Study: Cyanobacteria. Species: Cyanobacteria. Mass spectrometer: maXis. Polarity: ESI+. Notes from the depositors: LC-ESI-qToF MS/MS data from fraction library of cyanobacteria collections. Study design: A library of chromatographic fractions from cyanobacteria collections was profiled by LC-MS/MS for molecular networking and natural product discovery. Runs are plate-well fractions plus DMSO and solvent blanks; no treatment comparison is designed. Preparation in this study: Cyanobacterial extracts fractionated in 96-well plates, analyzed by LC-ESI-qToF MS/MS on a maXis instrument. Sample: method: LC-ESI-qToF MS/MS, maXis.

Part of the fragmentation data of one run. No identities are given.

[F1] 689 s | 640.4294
[176.9779 | 49 / 200.9626 | 56 / 218.0829 | 53 / 226.9558 | 64 / 227.9559 | 55 / 228.9576 | 59 / 283.2665 | 51 / 294.9419 | 62 / 311.2887 | 49 / 336.2283 | 69 / 483.5343 | 49 / 493.5684 | 53 / 498.4042 | 51 / 505.9280 | 66 / 530.9040 | 67 / 556.2188 | 52 / 569.3181 | 51 / 600.4840 | 52 / 637.3776 | 78 / 638.3688 | 51 / 638.6155 | 89 / 638.6696 | 100]

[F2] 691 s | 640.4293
[122.0988 | 46 / 158.9692 | 56 / 170.1035 | 50 / 200.0999 | 53 / 226.9548 | 83 / 276.1197 | 42 / 281.2528 | 44 / 283.2667 | 100 / 301.2039 | 43 / 311.2935 | 93 / 330.2404 | 46 / 336.9215 | 45 / 369.2623 | 43 / 371.1637 | 40 / 419.2388 | 41 / 507.1414 | 40 / 526.4231 | 45 / 541.4703 | 44 / 567.1987 | 50 / 571.3350 | 42 / 637.3116 | 40 / 638.6987 | 40]

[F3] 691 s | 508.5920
[109.0665 | 41 / 214.2547 | 37 / 226.9527 | 44 / 227.9521 | 40 / 240.2318 | 37 / 258.3126 | 42 / 270.3140 | 54 / 281.2590 | 42 / 291.1747 | 34 / 296.3322 | 35 / 304.8859 | 36 / 304.9871 | 37 / 372.9615 | 41 / 421.2332 | 49 / 437.8722 | 35 / 439.1370 | 36 / 441.2991 | 55 / 466.5003 | 100 / 466.5465 | 36 / 467.5079 | 48 / 471.4384 | 35 / 505.2684 | 59]

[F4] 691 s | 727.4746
[185.8849 | 66 / 206.1296 | 66 / 226.9620 | 68 / 230.9306 | 76 / 247.1319 | 59 / 252.8780 | 60 / 320.8588 | 69 / 336.9355 | 84 / 376.2280 | 62 / 394.8594 | 65 / 427.8723 | 65 / 448.2403 | 65 / 461.2397 | 60 / 473.3244 | 100 / 507.5391 | 65 / 686.3782 | 59 / 698.5126 | 69 / 723.5018 | 59 / 724.6211 | 72 / 725.4199 | 76 / 725.6072 | 85 / 725.6819 | 68]

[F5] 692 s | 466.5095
[200.9450 | 32 / 242.2493 | 30 / 242.2876 | 42 / 243.2493 | 30 / 245.0682 | 36 / 256.2631 | 35 / 265.9639 | 69 / 274.3032 | 37 / 298.3433 | 31 / 312.3509 | 34 / 327.8895 | 30 / 329.2496 | 29 / 329.9036 | 28 / 331.1664 | 27 / 344.3333 | 28 / 379.1211 | 30 / 419.3236 | 33 / 463.2932 | 37 / 463.7823 | 77 / 464.2701 | 63 / 464.3087 | 100 / 464.5215 | 50]

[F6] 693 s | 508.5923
[95.0639 | 54 / 158.9351 | 48 / 171.0305 | 55 / 173.0822 | 56 / 199.0540 | 57 / 226.9122 | 49 / 256.2074 | 47 / 270.2625 | 63 / 304.8318 | 47 / 304.9128 | 60 / 381.1183 | 48 / 388.7827 | 47 / 395.0507 | 57 / 429.1890 | 59 / 438.1543 | 82 / 450.2192 | 48 / 466.4162 | 77 / 469.2334 | 64 / 470.2811 | 53 / 505.3721 | 48 / 506.3831 | 62 / 506.4644 | 100]

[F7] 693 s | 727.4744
[90.9607 | 59 / 111.0839 | 64 / 120.9680 | 63 / 169.0567 | 63 / 226.9109 | 100 / 252.8246 | 59 / 336.8654 | 56 / 347.7153 | 59 / 385.0991 | 59 / 388.7827 | 62 / 391.0659 | 79 / 488.5446 | 56 / 490.8654 | 56 / 524.7248 | 81 / 566.7934 | 99 / 660.1453 | 59 / 685.3076 | 56 / 688.3475 | 73 / 724.3810 | 99 / 725.3220 | 70 / 725.3638 | 59 / 725.8257 | 56]

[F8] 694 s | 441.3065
[90.9550 | 9 / 158.0924 | 9 / 199.0389 | 10 / 243.2439 | 9 / 286.2548 | 12 / 304.8338 | 16 / 306.8376 | 21 / 315.1018 | 14 / 363.2708 | 9 / 368.1268 | 11 / 371.0930 | 23 / 372.1018 | 15 / 373.2110 | 9 / 373.9165 | 9 / 383.1880 | 9 / 438.1567 | 23 / 438.2119 | 18 / 438.4227 | 100 / 438.5196 | 10 / 439.1571 | 24 / 439.2477 | 9 / 439.4284 | 71]

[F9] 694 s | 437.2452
[140.9984 | 96 / 143.0808 | 90 / 146.0742 | 100 / 158.9393 | 75 / 164.9819 | 71 / 199.9918 | 69 / 226.9065 | 96 / 250.9989 | 86 / 268.2542 | 73 / 269.9943 | 71 / 301.1576 | 76 / 320.8011 | 90 / 321.8030 | 75 / 334.9834 | 96 / 353.8990 | 71 / 371.0765 | 71 / 397.1063 | 73 / 418.3251 | 84 / 433.1312 | 73 / 435.1124 | 63 / 435.1796 | 94 / 435.2259 | 90]

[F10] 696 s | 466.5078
[116.1036 | 20 / 127.1481 | 19 / 144.0797 | 25 / 158.9628 | 20 / 185.8893 | 19 / 226.9520 | 43 / 227.9563 | 20 / 228.2635 | 19 / 242.2462 | 61 / 242.2832 | 20 / 265.9657 | 20 / 313.3278 | 18 / 352.7882 | 20 / 363.9324 | 22 / 429.0606 | 22 / 436.2346 | 21 / 463.2769 | 89 / 463.3103 | 39 / 463.7700 | 28 / 464.2886 | 29 / 464.2987 | 41 / 464.5171 | 100]

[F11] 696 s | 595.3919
[45.9356 | 34 / 201.0822 | 27 / 226.9509 | 39 / 227.1223 | 32 / 252.8761 | 56 / 253.0919 | 34 / 253.8746 | 27 / 329.2364 | 26 / 331.1738 | 26 / 342.3401 | 35 / 362.9216 | 68 / 430.9164 | 44 / 492.5438 | 32 / 509.2840 | 48 / 525.2854 | 32 / 539.6121 | 27 / 579.3889 | 30 / 581.8682 | 34 / 593.2291 | 30 / 593.3773 | 38 / 593.4937 | 100 / 593.6309 | 28]

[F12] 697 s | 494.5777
[158.9629 | 53 / 226.9496 | 82 / 242.2849 | 98 / 270.3141 | 100]

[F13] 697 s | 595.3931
[155.0653 | 26 / 156.0681 | 28 / 184.8859 | 26 / 189.0997 | 29 / 226.9519 | 100 / 243.1275 | 29 / 257.2727 | 29 / 272.2653 | 26 / 282.3167 | 40 / 315.1943 | 45 / 320.8645 | 28 / 362.9202 | 45 / 388.8538 | 39 / 456.8496 | 29 / 462.9829 | 26 / 493.5494 | 33 / 525.2936 | 42 / 538.6129 | 33 / 543.2650 | 26 / 592.4006 | 26 / 593.3229 | 43 / 593.5113 | 48]

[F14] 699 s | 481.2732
[55.0853 | 40 / 150.0315 | 31 / 209.0453 | 31 / 243.9347 | 29 / 244.9927 | 35 / 306.1621 | 32 / 345.7519 | 34 / 348.9977 | 28 / 413.2113 | 29 / 414.2801 | 28 / 441.2982 | 100 / 442.3015 | 26 / 462.5045 | 27 / 478.3722 | 31 / 478.5281 | 20 / 479.1517 | 29 / 479.5308 | 60]

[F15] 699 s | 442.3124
[158.9710 | 92 / 210.9951 | 64 / 226.9455 | 64 / 257.1137 | 66 / 274.8598 | 75 / 315.1596 | 68 / 336.3247 | 71 / 354.2261 | 63 / 358.7164 | 64 / 375.1352 | 68 / 378.2176 | 80 / 388.2500 | 61 / 399.2523 | 78 / 406.2299 | 73 / 406.7234 | 71 / 408.7771 | 71 / 418.0885 | 75 / 419.7423 | 75 / 439.2215 | 78 / 439.5022 | 100 / 440.2313 | 75 / 440.3334 | 75]

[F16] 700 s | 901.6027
[226.9514 | 36 / 362.9276 | 9 / 430.9207 | 8 / 503.2419 | 11 / 515.2411 | 11 / 531.2373 | 32 / 532.2421 | 15 / 549.2448 | 14 / 558.2260 | 9 / 559.2364 | 16 / 563.2657 | 47 / 564.2681 | 18 / 591.2589 | 100 / 592.2642 | 35 / 593.2655 | 11 / 605.2648 | 12 / 622.2827 | 15 / 623.2894 | 47 / 624.2856 | 24 / 625.2752 | 9 / 869.5544 | 11 / 899.6273 | 8]

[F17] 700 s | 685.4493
[159.9762 | 15 / 165.0914 | 11 / 176.9979 | 10 / 189.0206 | 10 / 226.9449 | 14 / 246.1621 | 12 / 265.9612 | 9 / 284.3055 | 20 / 343.1329 | 12 / 362.9318 | 10 / 364.2408 | 11 / 385.1501 | 11 / 441.0708 | 10 / 450.2763 | 10 / 477.8976 | 10 / 498.9207 | 9 / 540.8887 | 11 / 588.5472 | 10 / 614.3478 | 14 / 615.3431 | 14 / 652.3378 | 10 / 683.4345 | 100]

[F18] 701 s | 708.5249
[165.0146 | 10 / 165.0930 | 13 / 180.1762 | 10 / 226.9527 | 11 / 311.1375 | 10 / 358.2829 | 10 / 439.2001 | 20 / 439.2569 | 11 / 454.9805 | 13 / 495.2671 | 100 / 496.2708 | 28 / 551.3323 | 57 / 552.3353 | 34 / 553.3242 | 16 / 607.3893 | 18 / 608.4005 | 31 / 663.4512 | 52 / 664.4527 | 27 / 665.4683 | 10 / 705.3492 | 11 / 705.5016 | 13 / 706.3231 | 11]

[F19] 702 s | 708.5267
[151.0844 | 4 / 158.9648 | 4 / 226.9512 | 4 / 363.1732 | 6 / 383.1370 | 8 / 394.2820 | 3 / 439.2045 | 24 / 440.2079 | 6 / 495.2683 | 100 / 496.2705 | 41 / 497.2790 | 11 / 536.6588 | 4 / 551.3289 | 57 / 552.3346 | 24 / 554.3372 | 4 / 607.3922 | 29 / 608.3909 | 18 / 609.3902 | 5 / 663.4570 | 92 / 664.4600 | 34 / 665.4675 | 7 / 706.3392 | 5]

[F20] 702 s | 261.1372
[173.0830 | 41 / 186.0857 | 46 / 187.2005 | 42 / 196.9056 | 38 / 221.1109 | 58 / 221.1553 | 41 / 225.2318 | 58 / 259.0841 | 26 / 259.1063 | 100 / 259.2869 | 56]

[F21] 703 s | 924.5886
[226.9519 | 6 / 257.1023 | 6 / 259.0795 | 8 / 261.1344 | 3 / 265.9695 | 4 / 537.2294 | 100 / 538.2310 | 30 / 539.2333 | 8 / 553.2354 | 4 / 569.2513 | 4 / 613.2446 | 25 / 614.2491 | 11 / 615.2548 | 4 / 645.2739 | 30 / 646.2744 | 15]

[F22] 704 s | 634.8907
[158.9636 | 49 / 160.9705 | 9 / 226.9534 | 100 / 227.9586 | 9 / 269.3066 | 11 / 282.3201 | 11 / 292.9610 | 10 / 296.9464 | 12 / 360.9457 | 10 / 362.9299 | 62 / 401.9464 | 8 / 430.9140 | 36 / 430.9871 | 9 / 450.5069 | 9 / 498.9081 | 10 / 510.5668 | 12 / 526.3046 | 8 / 569.3166 | 20 / 591.6301 | 9 / 611.8906 | 9 / 632.1268 | 9 / 633.3183 | 10]

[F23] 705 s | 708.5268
[383.1432 | 5 / 439.2061 | 28 / 440.2109 | 8 / 495.2687 | 100 / 496.2702 | 35 / 497.2740 | 7 / 551.3316 | 54 / 552.3373 | 17 / 553.3391 | 4 / 607.3933 | 19 / 608.3962 | 10 / 609.4015 | 4 / 663.4569 | 69 / 664.4592 | 29 / 665.4625 | 6]

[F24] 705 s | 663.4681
[158.9643 | 10 / 226.9516 | 7 / 252.8754 | 6 / 305.2867 | 5 / 307.1134 | 10 / 308.1099 | 6 / 327.0784 | 8 / 362.9302 | 7 / 383.1464 | 18 / 384.2582 | 6 / 396.3406 | 6 / 414.7845 | 5 / 430.9222 | 6 / 439.2085 | 65 / 440.2079 | 28 / 441.2195 | 6 / 495.2681 | 100 / 496.2734 | 37 / 551.3300 | 26 / 552.3300 | 9 / 607.3924 | 32 / 608.3954 | 29]

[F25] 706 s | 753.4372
[94.0659 | 23 / 158.9642 | 9 / 185.1046 | 6 / 226.9509 | 9 / 265.9692 | 7 / 350.0858 | 7 / 362.9243 | 13 / 419.2577 | 17 / 419.7621 | 7 / 421.7488 | 7 / 430.9165 | 7 / 478.0263 | 7 / 566.9002 | 7 / 634.8467 | 6 / 665.4548 | 7 / 685.4373 | 100 / 686.4399 | 53 / 687.4489 | 22 / 709.3652 | 9 / 750.4775 | 7 / 750.5502 | 9 / 751.5295 | 8]

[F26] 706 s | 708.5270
[383.1414 | 3 / 439.2047 | 22 / 440.2054 | 6 / 495.2679 | 100 / 496.2714 | 25 / 497.2704 | 3 / 551.3289 | 46 / 552.3359 | 19 / 553.3295 | 3 / 607.3933 | 23 / 608.3951 | 10 / 609.4042 | 3 / 663.4547 | 65 / 664.4571 | 29 / 665.4608 | 6]

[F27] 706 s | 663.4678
[147.1222 | 7 / 158.9684 | 9 / 158.9964 | 6 / 226.9529 | 9 / 308.1218 | 5 / 330.0805 | 5 / 362.9286 | 11 / 363.1734 | 7 / 383.1400 | 14 / 430.9164 | 11 / 439.2042 | 71 / 440.2079 | 29 / 495.2679 | 100 / 496.2668 | 34 / 497.2682 | 18 / 551.3391 | 7 / 552.3362 | 14 / 607.3905 | 32 / 608.3876 | 18 / 654.9346 | 6 / 661.3705 | 6 / 661.4481 | 7]

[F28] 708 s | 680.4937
[226.9519 | 9 / 383.1364 | 7 / 431.9194 | 6 / 439.2046 | 34 / 440.2095 | 12 / 495.2646 | 100 / 496.2685 | 37 / 497.2717 | 10 / 551.3252 | 31 / 552.3335 | 21 / 553.3309 | 11 / 607.3931 | 11 / 608.3962 | 10 / 613.3405 | 11 / 663.4531 | 95 / 664.4559 | 46 / 665.4558 | 16 / 666.4732 | 6 / 676.5520 | 7 / 677.4003 | 9 / 677.4522 | 10 / 678.4695 | 10]

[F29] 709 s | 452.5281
[216.9248 | 47 / 226.9487 | 93 / 228.2669 | 65 / 229.2693 | 47 / 242.2823 | 59 / 257.3114 | 51 / 315.0714 | 63 / 385.1734 | 50 / 393.2224 | 53 / 395.2179 | 49 / 413.2640 | 58 / 449.2252 | 58 / 450.2086 | 49 / 450.2451 | 47 / 450.2707 | 100]

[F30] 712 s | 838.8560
[145.9358 | 9 / 148.0011 | 8 / 173.0800 | 12 / 226.9527 | 100 / 227.9581 | 13 / 234.1908 | 11 / 265.9612 | 18 / 362.9277 | 22 / 371.2385 | 8 / 430.9197 | 41 / 498.9034 | 25 / 566.8876 | 47 / 569.8915 | 8 / 634.8746 | 9 / 635.8826 | 10 / 663.4239 | 9 / 702.8735 | 17 / 770.8549 | 16 / 771.4792 | 9 / 772.4966 | 11 / 780.6385 | 8 / 836.5832 | 10]

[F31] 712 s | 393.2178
[158.9628 | 11 / 226.9492 | 10 / 268.9899 | 5 / 347.2578 | 5 / 362.6795 | 8 / 391.1909 | 10 / 391.2578 | 5 / 391.3372 | 9 / 393.2126 | 100]

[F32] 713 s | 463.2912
[158.9657 | 40 / 159.9657 | 17 / 180.9662 | 20 / 199.1046 | 17 / 214.2523 | 18 / 226.8661 | 27 / 226.9542 | 100 / 239.0831 | 22 / 240.8405 | 22 / 242.7406 | 16 / 295.2273 | 25 / 329.0120 | 24 / 359.8764 | 17 / 362.9335 | 16 / 373.2199 | 24 / 393.2172 | 30 / 425.9734 | 18 / 428.2439 | 25 / 430.9251 | 17 / 460.7840 | 19 / 461.1995 | 19 / 461.7751 | 17]

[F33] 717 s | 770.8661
[158.9638 | 25 / 165.0882 | 9 / 179.1432 | 11 / 186.1306 | 10 / 191.0722 | 9 / 193.7778 | 9 / 214.0784 | 9 / 226.9499 | 100 / 227.9565 | 10 / 228.1158 | 10 / 230.9592 | 9 / 287.1723 | 10 / 336.3525 | 11 / 339.1873 | 12 / 362.9266 | 42 / 430.9105 | 20 / 447.9128 | 10 / 498.8962 | 26 / 499.9908 | 10 / 566.8818 | 29 / 634.8696 | 17 / 650.8876 | 12]

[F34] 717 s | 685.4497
[129.9820 | 9 / 165.1240 | 8 / 185.1192 | 12 / 200.9602 | 9 / 201.0988 | 8 / 226.9529 | 25 / 258.1093 | 10 / 265.9594 | 14 / 297.0912 | 9 / 298.2793 | 8 / 311.3011 | 8 / 354.9029 | 10 / 381.2216 | 9 / 390.8645 | 12 / 430.9176 | 9 / 447.2265 | 11 / 469.9328 | 8 / 585.2616 | 8 / 605.8984 | 8 / 681.6938 | 11 / 682.6919 | 13 / 683.4285 | 100]

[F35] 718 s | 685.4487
[117.0685 | 7 / 136.0741 | 10 / 205.0527 | 7 / 226.9534 | 23 / 227.1283 | 8 / 243.1204 | 7 / 326.3256 | 8 / 330.8496 | 8 / 341.1995 | 9 / 362.9249 | 9 / 401.9641 | 8 / 421.2187 | 8 / 429.0731 | 10 / 479.0504 | 8 / 498.8932 | 8 / 512.2103 | 8 / 522.6362 | 8 / 577.5366 | 10 / 615.3766 | 9 / 618.9959 | 8 / 683.4334 | 100 / 685.4390 | 53]

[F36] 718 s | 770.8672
[130.0367 | 17 / 158.9654 | 57 / 222.1172 | 15 / 226.9497 | 100 / 265.9625 | 28 / 306.9036 | 15 / 362.9232 | 37 / 401.9277 | 16 / 430.9131 | 40 / 432.9247 | 16 / 494.5624 | 18 / 497.3252 | 15 / 498.8978 | 81 / 566.8818 | 66 / 569.3535 | 16 / 622.7798 | 16 / 634.8840 | 24 / 635.8773 | 22 / 699.5298 | 17 / 701.3834 | 16 / 750.3105 | 15 / 767.7026 | 15]

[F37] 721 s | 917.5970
[226.9532 | 3 / 537.2261 | 100 / 538.2284 | 7 / 541.2076 | 4 / 553.2192 | 4 / 579.2589 | 5 / 581.2200 | 8 / 613.2411 | 42 / 614.2468 | 5 / 639.2820 | 5 / 645.2686 | 55]

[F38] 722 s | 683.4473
[158.9579 | 33 / 162.1100 | 33 / 226.9570 | 39 / 271.1234 | 31 / 282.2830 | 31 / 298.2796 | 31 / 299.9146 | 31 / 321.1759 | 33 / 362.9170 | 100 / 393.9124 | 39 / 401.2618 | 31 / 430.9164 | 39 / 438.2278 | 31 / 463.2480 | 31 / 597.3319 | 59 / 652.4124 | 37 / 663.4631 | 47 / 665.4192 | 33 / 680.6642 | 36 / 681.2529 | 35 / 681.4955 | 62 / 681.5906 | 35]

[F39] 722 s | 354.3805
[102.0953 | 90 / 104.9892 | 92 / 216.9243 | 82 / 226.9452 | 73 / 242.8968 | 82 / 266.2885 | 100 / 298.2968 | 90 / 310.3788 | 80 / 336.3597 | 57 / 337.3647 | 90 / 338.3671 | 73 / 352.1904 | 63 / 352.3583 | 69]

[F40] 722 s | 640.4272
[122.0957 | 38 / 152.0808 | 41 / 158.9661 | 43 / 189.1241 | 38 / 243.1233 | 38 / 277.0675 | 38 / 282.3097 | 34 / 300.9667 | 37 / 302.1972 | 41 / 430.9172 | 37 / 473.6550 | 38 / 498.9461 | 38 / 523.5598 | 45 / 523.6008 | 40 / 553.2931 | 35 / 569.3136 | 100 / 575.3666 | 36 / 588.8885 | 42 / 607.3942 | 45 / 610.3358 | 38 / 638.0953 | 43 / 638.6713 | 52]

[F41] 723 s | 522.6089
[270.3155 | 100 / 271.3174 | 38 / 520.5781 | 61]

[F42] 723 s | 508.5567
[226.9492 | 41 / 256.2674 | 100 / 257.2704 | 29 / 261.1283 | 23 / 270.3226 | 23 / 284.2952 | 58 / 301.2098 | 22 / 371.1651 | 23 / 371.9545 | 24 / 385.2328 | 23 / 419.2251 | 24 / 421.2243 | 33 / 422.3729 | 23 / 437.2394 | 37 / 437.8673 | 22 / 439.1490 | 24 / 441.2848 | 24 / 447.9278 | 27 / 467.2338 | 30 / 471.0229 | 25 / 505.3973 | 28 / 506.5577 | 43]

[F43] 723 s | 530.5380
[90.9794 | 27 / 158.1091 | 29 / 158.9624 | 41 / 217.0953 | 27 / 226.9506 | 100 / 230.0147 | 21 / 233.0036 | 26 / 256.9622 | 26 / 257.9284 | 24 / 287.1435 | 20 / 294.9405 | 27 / 332.3440 | 24 / 343.1151 | 25 / 362.9151 | 24 / 404.8276 | 26 / 430.9120 | 21 / 453.3738 | 22 / 527.3657 | 35 / 527.4381 | 22 / 528.2987 | 37 / 528.4003 | 26 / 528.5709 | 24]

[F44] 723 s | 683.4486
[96.1226 | 46 / 144.1328 | 37 / 158.9662 | 100 / 226.9536 | 72 / 230.1596 | 45 / 295.8317 | 37 / 325.1773 | 37 / 338.9069 | 39 / 342.4039 | 37 / 362.9181 | 40 / 420.8159 | 41 / 430.9258 | 46 / 432.7805 | 42 / 481.8702 | 41 / 504.2391 | 38 / 522.6107 | 44 / 619.2209 | 39 / 644.9385 | 43 / 663.4470 | 89 / 668.5369 | 54 / 680.9182 | 40 / 681.4185 | 71]

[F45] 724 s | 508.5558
[102.0880 | 11 / 232.0968 | 11 / 232.1301 | 15 / 240.2692 | 16 / 256.2642 | 100 / 257.2699 | 23 / 268.9472 | 12 / 271.3318 | 12 / 284.2969 | 54 / 285.1949 | 13 / 285.2943 | 15 / 289.1815 | 12 / 303.1585 | 11 / 306.9125 | 12 / 312.3335 | 11 / 354.6996 | 14 / 361.3311 | 13 / 437.2384 | 23 / 438.2685 | 13 / 463.1400 | 13 / 505.1930 | 12 / 505.2763 | 11]

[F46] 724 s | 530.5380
[90.9797 | 6 / 122.0921 | 5 / 158.9668 | 9 / 170.0541 | 6 / 189.0817 | 6 / 226.9538 | 31 / 227.9591 | 5 / 255.9385 | 5 / 265.9671 | 5 / 275.2009 | 6 / 279.2835 | 7 / 306.1703 | 5 / 325.0670 | 7 / 365.2041 | 6 / 448.7888 | 5 / 524.3016 | 6 / 527.2516 | 5 / 527.3021 | 6 / 528.3470 | 5 / 528.3836 | 6 / 528.5472 | 16 / 530.5303 | 100]

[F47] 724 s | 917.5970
[226.9513 | 4 / 537.2291 | 100 / 538.2326 | 5 / 569.2484 | 3 / 579.2680 | 5 / 581.2195 | 6 / 613.2440 | 34 / 639.2826 | 5 / 645.2703 | 61 / 917.5833 | 9]

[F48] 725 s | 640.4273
[121.0980 | 65 / 129.9853 | 53 / 136.1167 | 46 / 158.9697 | 54 / 186.9966 | 47 / 226.9520 | 87 / 227.1268 | 47 / 251.1627 | 52 / 271.1571 | 68 / 296.9496 | 52 / 432.9101 | 52 / 440.9474 | 49 / 471.1063 | 49 / 497.2795 | 59 / 498.9142 | 48 / 507.1273 | 47 / 522.5758 | 77 / 566.4687 | 47 / 569.3115 | 100 / 570.3168 | 58 / 570.4927 | 62 / 571.3154 | 51]

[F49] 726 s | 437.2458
[122.0965 | 3 / 125.0658 | 3 / 226.9501 | 4 / 234.8888 | 2 / 281.1095 | 3 / 300.9796 | 5 / 301.1737 | 3 / 302.9613 | 3 / 310.8163 | 3 / 323.3508 | 2 / 371.1648 | 4 / 371.2999 | 3 / 379.2266 | 3 / 394.4017 | 3 / 397.2566 | 3 / 402.7217 | 5 / 424.3689 | 2 / 434.2018 | 3 / 434.2563 | 3 / 434.2820 | 3 / 435.2213 | 4 / 437.2403 | 100]

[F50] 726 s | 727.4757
[137.1335 | 8 / 158.9633 | 8 / 218.9211 | 12 / 223.1761 | 12 / 226.9533 | 9 / 252.9071 | 10 / 404.9258 | 10 / 469.9326 | 9 / 525.8436 | 9 / 547.2052 | 9 / 590.8560 | 8 / 595.3685 | 11 / 608.8864 | 8 / 669.4198 | 10 / 671.5378 | 9 / 685.4365 | 30 / 686.3902 | 8 / 687.4454 | 9 / 724.4567 | 9 / 725.4061 | 10 / 725.4595 | 8 / 727.4659 | 100]

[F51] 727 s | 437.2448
[139.0728 | 3 / 158.9645 | 4 / 165.0212 | 4 / 188.1094 | 4 / 223.1173 | 4 / 252.8816 | 4 / 262.3311 | 5 / 265.9668 | 3 / 296.8067 | 3 / 301.1789 | 7 / 310.1790 | 3 / 320.8574 | 5 / 338.7663 | 4 / 371.1744 | 4 / 371.2136 | 5 / 374.2675 | 4 / 406.2091 | 5 / 434.2213 | 5 / 434.2925 | 6 / 434.7648 | 4 / 435.2303 | 9 / 437.2392 | 100]

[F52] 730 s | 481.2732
[158.9632 | 33 / 254.2936 | 29 / 281.0075 | 31 / 305.3230 | 48 / 316.1528 | 36 / 326.0815 | 29 / 345.2335 | 32 / 377.2771 | 47 / 415.1305 | 37 / 436.9753 | 37 / 441.2985 | 100 / 443.0119 | 36 / 464.3932 | 32 / 478.3540 | 33 / 478.5371 | 51 / 479.1727 | 30 / 479.2491 | 42 / 479.5277 | 39]

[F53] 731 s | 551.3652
[155.1025 | 7 / 165.0810 | 6 / 167.0661 | 5 / 215.0907 | 6 / 226.9426 | 7 / 245.2291 | 6 / 269.2820 | 5 / 272.9654 | 7 / 282.3157 | 9 / 282.9559 | 6 / 285.2975 | 6 / 299.3114 | 5 / 310.3065 | 10 / 359.2438 | 6 / 426.3773 | 6 / 481.2607 | 17 / 508.5452 | 100 / 509.5482 | 36 / 510.5453 | 12 / 531.4824 | 6 / 548.5944 | 8 / 549.5827 | 18]

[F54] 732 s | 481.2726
[122.0965 | 42 / 142.9338 | 38 / 158.9666 | 37 / 212.2321 | 37 / 233.1166 | 37 / 260.2389 | 41 / 277.9148 | 44 / 315.1361 | 40 / 344.9100 | 47 / 347.2018 | 36 / 359.2080 | 53 / 397.1529 | 40 / 412.9176 | 40 / 413.2718 | 38 / 446.2836 | 45 / 478.3522 | 39 / 478.5362 | 58 / 479.1753 | 37 / 479.2478 | 42 / 479.3104 | 43 / 479.4193 | 73 / 479.5313 | 100]

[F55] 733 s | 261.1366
[130.0980 | 90 / 168.8432 | 91 / 239.3031 | 93 / 259.1267 | 43 / 259.1581 | 100 / 259.2806 | 62]

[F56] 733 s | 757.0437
[158.9682 | 27 / 197.9702 | 25 / 226.9522 | 100 / 242.9312 | 30 / 284.0281 | 29 / 296.1903 | 30 / 344.1655 | 25 / 430.9192 | 31 / 452.1147 | 26 / 496.3317 | 25 / 505.2033 | 27 / 524.8910 | 27 / 538.8984 | 25 / 546.9872 | 36 / 605.9025 | 26 / 616.8984 | 25 / 630.4472 | 34 / 667.7991 | 29 / 681.4044 | 27 / 693.4320 | 25 / 751.6142 | 33 / 755.4551 | 49]

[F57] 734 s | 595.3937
[129.9868 | 19 / 158.9657 | 64 / 173.0770 | 17 / 226.9517 | 100 / 254.2903 | 18 / 265.9743 | 20 / 268.3029 | 17 / 282.3114 | 17 / 285.8019 | 17 / 294.9404 | 20 / 296.3384 | 21 / 362.9227 | 18 / 388.8636 | 19 / 427.1584 | 19 / 492.5526 | 36 / 493.5466 | 19 / 525.2811 | 47 / 536.5781 | 17 / 538.5900 | 17 / 550.5164 | 18 / 552.4046 | 20 / 593.5102 | 45]

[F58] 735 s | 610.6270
[132.9894 | 44 / 133.0813 | 42 / 147.0649 | 42 / 151.1441 | 42 / 226.9501 | 47 / 252.8819 | 57 / 268.9540 | 50 / 275.0988 | 46 / 283.3139 | 78 / 292.3583 | 60 / 368.3493 | 98 / 406.9214 | 42 / 418.3583 | 49 / 483.5410 | 50 / 485.1880 | 43 / 496.1342 | 46 / 508.5453 | 71 / 544.3438 | 51 / 567.4624 | 50 / 573.3432 | 47 / 592.6107 | 68 / 608.6691 | 100]

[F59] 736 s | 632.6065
[122.0568 | 14 / 122.0964 | 22 / 123.1012 | 14 / 158.9637 | 30 / 166.0907 | 15 / 226.9535 | 79 / 294.9433 | 14 / 346.2563 | 13 / 349.1733 | 12 / 362.9265 | 84 / 430.9159 | 100 / 431.9190 | 19 / 439.2350 | 16 / 494.3805 | 13 / 498.9062 | 24 / 499.9320 | 13 / 530.5248 | 14 / 566.8856 | 16 / 586.5278 | 14 / 629.3263 | 18 / 629.6309 | 12 / 630.4802 | 14]

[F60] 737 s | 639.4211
[158.9614 | 57 / 226.9575 | 92 / 259.0776 | 40 / 265.9700 | 44 / 268.9729 | 51 / 282.3147 | 82 / 369.0130 | 55 / 375.1902 | 58 / 437.1977 | 44 / 468.2891 | 50 / 492.5679 | 49 / 504.9865 | 40 / 505.8680 | 41 / 512.2173 | 47 / 553.5866 | 49 / 569.3166 | 100 / 570.3219 | 55 / 635.6479 | 44 / 635.9390 | 45 / 636.6803 | 72 / 636.9231 | 52 / 637.1893 | 48]
